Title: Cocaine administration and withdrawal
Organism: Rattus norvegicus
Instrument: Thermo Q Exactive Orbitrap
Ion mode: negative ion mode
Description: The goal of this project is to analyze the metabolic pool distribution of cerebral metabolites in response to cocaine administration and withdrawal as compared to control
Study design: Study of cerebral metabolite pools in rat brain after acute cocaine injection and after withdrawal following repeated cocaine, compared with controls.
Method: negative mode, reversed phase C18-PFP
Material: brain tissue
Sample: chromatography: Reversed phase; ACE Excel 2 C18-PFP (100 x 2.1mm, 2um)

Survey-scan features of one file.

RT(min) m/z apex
0.59 133.0 5.0e5
0.59 259.1 1.5e5
0.59 245.0 1.5e5
0.59 356.9 1.4e5
0.59 115.0 1.3e5
0.59 103.0 7.1e4
0.60 147.0 2.2e6
0.60 97.0 1.2e6
0.60 292.9 8.5e5
0.60 171.0 6.9e5
0.60 366.8 6.2e5
0.60 269.0 6.1e5
0.60 390.7 3.3e5
0.60 129.0 2.5e5
0.60 343.0 1.5e5
0.60 464.6 1.5e5
0.60 117.0 1.3e5
0.60 440.7 1.2e5
0.60 454.7 1.0e5
0.60 488.7 8.0e4
0.60 87.0 6.6e4
0.60 562.5 6.4e4
0.60 101.0 5.4e4
0.60 176.9 4.9e4
0.61 300.1 2.1e5
0.61 397.9 1.8e5
0.61 495.7 1.0e5
0.61 174.0 8.3e4
0.61 472.0 6.1e4
0.61 161.0 5.9e4
0.61 188.1 5.8e4
0.61 430.8 1.6e5
0.61 387.0 8.0e4
0.62 146.0 1.8e6
0.62 244.0 2.7e5
0.62 132.0 1.5e5
0.62 289.1 1.3e5
0.62 102.0 9.9e4
0.62 504.8 7.4e4
0.62 128.1 6.2e4
0.62 355.9 5.6e4
0.62 140.0 5.1e4
0.62 333.1 2.0e6
0.62 258.0 2.3e5
0.62 666.9 8.2e4
0.62 399.1 6.4e4
0.62 218.1 4.9e4
0.63 195.0 2.5e6
0.63 308.1 5.2e4
0.64 165.1 2.8e5
0.64 135.0 1.7e5
0.64 208.0 5.2e4
0.65 104.0 2.1e5
0.65 245.0 1.9e5
0.65 236.1 7.7e4
0.65 251.0 6.4e4
0.65 224.0 5.0e4
0.66 89.0 2.3e6
0.66 214.0 9.7e5
0.66 124.0 4.4e5
0.66 145.0 2.0e5
0.66 291.1 6.6e4
0.66 336.0 5.4e4
0.66 466.9 5.3e4
0.66 313.9 5.2e4
0.66 88.0 5.8e5
0.66 394.0 1.0e5
0.66 229.0 5.8e4
0.66 311.0 5.5e4
0.66 260.9 5.0e4
0.66 188.0 4.9e4
0.66 282.8 4.8e4
0.67 118.0 6.3e5
0.67 269.1 1.3e5
0.67 401.0 1.2e5
0.67 275.1 9.9e4
0.67 276.1 8.9e4
0.68 298.0 4.5e5
0.68 305.1 3.1e5
0.68 268.0 1.7e5
0.68 318.1 1.1e5
0.68 304.1 9.8e4
0.68 284.1 4.9e4
0.68 179.0 2.7e6
0.68 186.1 9.4e5
0.68 366.1 5.9e5
0.68 185.1 4.3e5
0.68 359.0 4.1e5
0.68 325.1 3.2e5
0.68 119.1 2.5e5
0.68 332.2 2.3e5
0.68 161.0 2.0e5
0.68 373.1 1.9e5
0.68 113.1 1.0e5
0.68 184.1 9.7e4
0.68 278.9 9.6e4
0.68 404.0 8.9e4
0.68 372.2 8.7e4
0.68 143.1 8.3e4
0.68 117.1 6.9e4
0.68 286.1 6.9e4
0.68 92.1 6.0e4
0.68 358.3 5.4e4
0.68 331.1 5.4e4
0.69 101.0 1.3e5
0.69 225.0 1.2e5
0.69 396.9 1.1e5
0.69 232.1 9.0e4
0.69 435.9 6.9e4
0.69 262.9 6.0e4
0.69 280.1 5.3e4
0.69 344.0 2.5e5
0.69 164.1 1.8e5
0.69 351.1 1.2e5
0.69 250.1 1.1e5
0.69 429.9 5.3e4
0.69 151.1 5.0e4
0.70 308.2 1.6e5
0.70 353.1 1.2e5
0.70 315.2 1.2e5
0.70 87.0 1.1e5
0.70 347.0 8.7e4
0.71 155.1 7.0e5
0.71 173.1 4.2e5
0.71 128.0 3.4e5
0.71 376.1 1.5e5
0.71 165.1 5.8e4
0.71 515.1 8.9e4
0.71 357.1 5.7e4
0.71 689.1 5.1e4
0.72 167.0 3.8e6
0.72 335.0 1.8e6
0.72 502.8 5.1e4
0.73 670.2 5.0e4
0.73 91.0 2.4e6
0.73 135.0 5.7e5
0.73 509.0 2.2e5
0.73 321.9 8.6e4
0.73 183.1 8.4e4
0.73 779.8 6.3e4
0.73 438.1 6.2e4
0.74 154.0 6.6e5
0.74 496.1 1.5e5
0.74 612.0 9.6e4
0.74 883.0 5.2e4
0.75 341.0 5.4e5
0.75 496.0 1.7e5
0.75 683.0 1.5e5
0.75 323.1 8.1e4
0.75 386.9 6.4e4
0.75 207.8 6.0e4
0.75 786.0 5.6e4
0.75 953.8 4.7e4
0.76 114.0 6.3e5
0.76 375.0 1.3e5
0.76 129.0 4.9e4
0.77 166.0 6.5e4
0.77 362.1 5.0e4
0.78 347.1 1.1e5
0.79 174.1 5.2e4
0.80 408.0 9.3e4
0.81 253.1 1.6e6
0.81 507.0 2.1e5
0.81 299.1 5.5e4
0.82 427.1 9.8e4
0.83 677.1 7.2e4
0.84 503.1 8.1e5
0.86 389.1 7.7e4
0.87 196.0 7.4e4
0.87 197.0 6.0e4
0.88 116.0 7.1e5
0.89 179.0 1.8e5
0.90 304.1 1.3e5
0.94 151.0 7.0e5
0.94 382.1 6.7e5
0.94 817.0 2.0e5
0.94 533.8 1.6e5
0.95 665.1 5.0e5
0.98 415.2 1.2e5
0.99 190.0 6.8e4
1.01 665.1 5.0e5
1.01 160.0 7.8e4
1.02 283.1 9.3e4
1.03 305.0 1.1e5
1.03 226.1 5.9e4
1.05 181.0 1.3e5
1.05 111.0 1.3e5
1.05 366.2 8.8e4
1.05 363.0 6.8e4
1.06 243.1 8.4e4
1.09 151.0 5.9e5
1.09 349.2 8.3e4
1.09 148.0 2.9e5
1.09 979.1 1.1e5
1.09 976.0 9.1e4
1.14 122.0 7.2e4
1.14 755.1 1.4e5
1.15 827.1 9.5e5
1.20 346.1 1.2e5
1.24 963.0 5.3e4
